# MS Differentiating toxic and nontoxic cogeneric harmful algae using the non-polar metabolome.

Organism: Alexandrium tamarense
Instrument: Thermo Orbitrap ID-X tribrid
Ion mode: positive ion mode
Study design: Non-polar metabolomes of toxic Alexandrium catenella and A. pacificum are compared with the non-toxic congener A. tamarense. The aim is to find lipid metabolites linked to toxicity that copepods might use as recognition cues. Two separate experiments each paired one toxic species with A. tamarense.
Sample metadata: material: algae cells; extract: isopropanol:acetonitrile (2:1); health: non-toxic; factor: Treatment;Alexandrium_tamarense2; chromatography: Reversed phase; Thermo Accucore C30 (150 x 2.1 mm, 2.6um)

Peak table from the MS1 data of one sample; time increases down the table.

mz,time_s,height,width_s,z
417.370,158,1.3e6,4,-
447.381,158,1.1e6,3,-
531.439,158,1.1e6,3,-
852.599,158,9.9e5,6,-
617.475,158,9.6e5,4,-
431.350,158,9.4e5,3,-
619.491,158,8.6e5,3,-
631.491,158,8.2e5,4,1
566.551,158,8.0e5,7,-
491.407,158,7.9e5,2,-
601.480,158,7.2e5,11,-
704.510,159,3.8e6,5,1
880.594,159,3.3e6,3,1
826.604,159,2.1e6,4,1
517.423,159,1.8e6,2,1
806.534,159,1.5e6,2,1
657.497,159,1.4e6,4,1
461.360,159,1.3e6,3,-
426.394,159,1.3e6,3,-
754.526,159,1.3e6,4,-
726.494,159,1.2e6,6,-
693.473,159,9.8e5,4,-
831.581,159,8.7e5,6,-
703.680,159,8.4e5,3,-
810.573,159,8.3e5,10,-
1051.828,159,7.8e5,2,-
447.420,159,7.8e5,5,-
759.481,159,7.7e5,4,-
535.472,159,7.2e5,18,-
847.613,159,2.8e6,8,1
888.599,159,2.2e6,5,-
495.441,159,2.1e6,8,1
343.263,159,1.9e6,3,1
439.378,159,1.9e6,4,1
804.563,159,1.7e6,3,-
854.635,159,1.4e6,3,1
360.290,159,1.2e6,4,-
922.560,159,1.0e6,4,1
487.412,159,9.9e5,4,1
808.558,159,8.9e5,3,-
768.584,159,8.7e5,3,1
742.568,159,8.2e5,2,-
1879.604,159,8.1e5,4,1
709.465,159,7.8e5,3,-
756.541,160,2.2e6,6,1
755.521,160,1.6e6,3,1
868.570,160,1.4e6,5,1
333.242,160,1.1e6,6,-
621.520,160,8.6e5,4,-
1018.646,160,8.3e5,4,1
976.599,160,2.9e6,4,1
812.604,160,1.7e6,4,1
607.436,160,1.7e6,3,1
798.588,161,2.3e6,4,1
788.568,161,1.7e6,5,1
684.484,161,1.3e6,7,1
666.473,161,1.2e6,5,-
875.584,161,1.2e6,3,1
740.462,161,9.6e5,4,-
1032.662,161,8.6e5,4,-
498.379,161,7.6e5,4,-
1709.012,161,7.3e5,3,1
368.425,161,3.5e6,4,1
766.583,161,3.0e6,4,1
708.484,161,2.2e6,6,1
593.441,161,1.9e6,4,1
690.473,161,1.0e6,6,1
502.410,161,7.4e5,6,-
668.489,162,1.4e6,6,-
579.412,162,9.9e5,3,-
561.415,162,9.3e5,6,1
1884.058,162,9.2e5,4,1
479.446,162,7.7e5,11,-
770.557,162,7.3e5,7,-
712.573,163,2.8e6,3,1
830.614,163,2.4e6,6,1
828.599,163,1.7e6,3,1
654.494,163,1.3e6,7,-
656.510,163,5.0e6,3,1
633.434,163,4.1e6,6,1
832.573,163,3.7e6,3,1
583.415,163,3.7e6,5,1
540.499,163,3.7e6,9,1
698.557,163,3.5e6,3,1
730.583,163,2.7e6,4,1
393.298,163,2.0e6,4,-
510.488,163,2.0e6,3,-
792.541,163,1.9e6,4,1
611.452,163,1.4e6,3,1
660.484,163,1.4e6,8,1
440.410,163,1.2e6,3,-
388.342,163,1.1e6,8,-
614.536,163,1.1e6,6,-
644.489,163,1.0e6,10,-
724.557,163,1.0e6,5,1
492.405,163,7.9e5,4,-
608.561,163,7.3e5,12,-
712.609,163,7.2e5,15,-
413.266,164,3.3e6,3,-
436.342,164,2.9e6,3,1
416.373,164,2.0e6,9,1
478.389,164,1.9e6,3,-
423.383,164,1.9e6,5,1
279.159,164,9.0e5,5,-
610.489,164,7.6e5,3,-
782.485,164,7.6e5,4,1
747.592,165,5.2e6,2,1
792.518,165,4.5e6,4,1
647.450,165,4.4e6,3,1
742.637,165,3.5e6,2,1
621.311,165,3.2e6,3,1
708.416,165,2.9e6,3,1
765.603,165,2.5e6,2,1
381.298,165,2.5e6,2,-
722.431,165,2.3e6,3,1
760.647,165,2.2e6,2,1
955.539,165,2.0e6,3,1
666.369,165,2.0e6,3,1
523.472,165,1.8e6,7,-
545.454,165,1.8e6,4,1
715.455,165,1.8e6,3,1
643.293,165,1.5e6,2,-
500.395,165,1.3e6,4,-
746.596,165,1.1e6,2,-
509.456,165,1.0e6,5,-
647.428,165,9.8e5,3,-
359.316,165,9.2e5,2,-
505.350,165,8.7e5,2,-
475.376,165,8.5e5,5,-
697.444,165,8.5e5,9,1
402.339,165,8.0e5,2,-
259.190,165,7.6e5,7,-
673.503,165,7.6e5,4,-
741.640,165,7.5e5,2,-
772.500,165,4.8e6,3,1
694.466,165,1.5e6,4,1
643.498,165,1.4e6,4,-
575.465,165,1.1e6,3,-
642.473,165,1.0e6,8,1
701.439,165,9.2e5,3,-
760.500,166,1.6e6,3,1
888.533,166,9.2e5,4,-
1150.795,166,7.9e5,2,1
886.536,166,7.7e5,6,1
904.524,166,7.5e5,3,-
696.484,166,4.0e6,3,1
692.489,166,2.5e6,9,-
331.227,166,2.1e6,2,-
1717.049,166,1.5e6,2,1
699.460,166,1.1e6,6,-
758.556,166,1.0e6,4,1
626.572,166,9.4e5,10,-
868.594,166,8.5e5,3,-
648.484,166,8.0e5,2,-
605.420,167,3.9e6,3,1
694.504,167,3.8e6,7,1
1741.050,167,2.6e6,3,1
1555.921,167,2.0e6,4,1
767.473,167,1.3e6,3,1
680.531,167,1.2e6,4,1
854.578,167,1.2e6,4,1
659.467,167,1.1e6,3,1
810.496,167,9.1e5,5,1
367.357,167,7.9e5,5,-
642.494,168,3.8e6,6,-
662.499,168,8.5e5,6,1
532.457,168,7.6e5,5,-
526.483,168,1.8e6,7,1
979.539,168,1.3e6,4,1
794.557,168,1.2e6,4,1
622.504,168,1.1e6,3,-
173.448,168,1.0e6,3,-
675.462,168,9.7e5,4,1
722.535,168,7.6e5,6,1
610.468,168,7.1e5,7,-
728.567,169,2.4e6,5,1
693.492,169,1.9e6,4,-
680.510,169,1.6e6,4,1
498.452,169,1.5e6,4,1
596.452,169,1.0e6,4,1
666.531,169,9.9e5,4,-
680.619,169,8.2e5,5,1
437.399,169,8.1e5,7,1
682.598,169,7.2e5,5,-
568.530,169,1.5e6,9,1
453.394,169,1.5e6,10,-
554.514,169,1.4e6,4,1
610.577,169,9.0e5,6,1
636.505,169,8.1e5,3,-
538.519,169,7.3e5,3,1
800.604,170,1.8e6,2,-
367.336,170,1.7e6,3,1
638.572,170,1.2e6,4,1
656.510,170,1.1e6,6,-
806.557,170,1.4e6,4,1
884.667,170,1.3e6,2,-
706.526,170,8.6e5,6,1
774.516,171,5.1e6,3,1
700.536,171,2.2e6,3,1
946.641,171,1.1e6,3,1
